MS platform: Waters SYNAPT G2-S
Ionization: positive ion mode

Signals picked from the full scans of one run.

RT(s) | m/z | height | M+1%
1089 | 211.1806 | 4.1e2 | -
1092 | 133.0638 | 1.2e3 | -
1092 | 723.5097 | 8.7e2 | -
1092 | 195.1225 | 8.3e2 | -
1092 | 151.0966 | 6.1e2 | -
1092 | 796.7416 | 5.2e2 | -
1092 | 711.2063 | 5.2e2 | -
1092 | 459.2781 | 4.8e2 | -
1092 | 347.3130 | 4.7e2 | -
1092 | 696.4340 | 4.3e2 | -
1092 | 839.7807 | 3.5e2 | -
1092 | 570.5935 | 3.3e2 | -
1092 | 623.6171 | 3.0e2 | -
1092 | 651.1448 | 2.9e2 | -
1097 | 133.0863 | 1.4e3 | -
1097 | 431.0847 | 7.4e2 | -
1097 | 750.5143 | 7.0e2 | -
1097 | 693.1705 | 6.1e2 | -
1097 | 162.0913 | 4.7e2 | -
1097 | 222.0847 | 4.2e2 | -
1097 | 149.0818 | 4.2e2 | -
1097 | 496.4200 | 4.0e2 | -
1097 | 708.1269 | 3.1e2 | -
1097 | 320.7164 | 2.6e2 | -
1101 | 600.4660 | 6.0e2 | -
1101 | 297.2150 | 5.1e2 | -
1101 | 279.2055 | 4.7e2 | -
1101 | 320.2920 | 3.8e2 | -
1101 | 678.4734 | 3.3e2 | -
1101 | 198.1848 | 2.6e2 | -
1106 | 148.0863 | 2.9e2 | -
1106 | 123.0555 | 2.8e2 | -
1109 | 139.1231 | 9.2e2 | -
1109 | 810.7435 | 7.4e2 | -
1109 | 149.0599 | 7.3e2 | -
1109 | 215.1253 | 4.1e2 | -
1109 | 766.6822 | 3.5e2 | -
1109 | 264.1949 | 3.4e2 | -
1109 | 686.5550 | 2.8e2 | -
1114 | 327.0771 | 1.1e3 | -
1114 | 235.1805 | 5.5e2 | -
1114 | 848.7552 | 5.3e2 | -
1114 | 694.1813 | 4.1e2 | -
1114 | 179.1172 | 3.7e2 | -
1114 | 669.6172 | 3.2e2 | -
1114 | 125.0964 | 3.0e2 | -
1117 | 803.2521 | 8.6e2 | -
1117 | 271.1505 | 5.2e2 | -
1117 | 251.1749 | 4.5e2 | -
1117 | 665.4571 | 4.2e2 | -
1121 | 838.2252 | 7.6e2 | -
1121 | 175.1326 | 6.2e2 | -
1121 | 313.3192 | 5.7e2 | -
1121 | 237.0788 | 5.4e2 | -
1121 | 551.4985 | 5.4e2 | -
1121 | 261.1963 | 5.3e2 | -
1121 | 690.1920 | 4.7e2 | -
1121 | 223.0271 | 4.2e2 | -
1121 | 432.2749 | 4.2e2 | -
1121 | 253.1920 | 3.8e2 | -
1121 | 821.7367 | 3.6e2 | -
1121 | 815.6433 | 3.0e2 | -
1126 | 309.2162 | 9.1e2 | -
1126 | 294.2053 | 7.6e2 | -
1126 | 262.1799 | 6.0e2 | -
1126 | 693.1862 | 4.2e2 | -
1126 | 225.1594 | 3.9e2 | -
1126 | 783.7228 | 3.7e2 | -
1126 | 828.2582 | 3.3e2 | -
1126 | 833.7348 | 3.0e2 | -
1129 | 710.2033 | 1.1e3 | -
1129 | 234.1855 | 8.7e2 | -
1129 | 239.1480 | 7.0e2 | -
1129 | 556.4373 | 6.1e2 | -
1129 | 523.4694 | 4.5e2 | -
1129 | 164.1072 | 4.5e2 | -
1129 | 158.1900 | 4.3e2 | -
1129 | 311.2021 | 3.9e2 | -
1129 | 435.3665 | 3.5e2 | -
1129 | 320.7157 | 3.4e2 | -
1129 | 400.9881 | 3.3e2 | -
1129 | 541.2584 | 3.1e2 | -
1129 | 427.3881 | 2.9e2 | -
1129 | 135.0804 | 2.8e2 | -
1134 | 379.1925 | 2.5e2 | -
1137 | 124.0872 | 1.4e3 | -
1137 | 723.5067 | 9.1e2 | -
1137 | 512.4129 | 6.8e2 | -
1137 | 430.0868 | 6.0e2 | -
1137 | 407.3352 | 5.6e2 | -
1137 | 280.1896 | 5.5e2 | -
1137 | 376.3563 | 4.8e2 | -
1137 | 170.1650 | 4.3e2 | -
1137 | 753.2324 | 3.9e2 | -
1137 | 482.4016 | 3.8e2 | -
1137 | 279.1592 | 3.3e2 | -
1137 | 152.1187 | 3.2e2 | -
1137 | 489.3173 | 2.9e2 | -
1137 | 167.1185 | 2.6e2 | -
1137 | 313.2718 | 2.5e2 | -
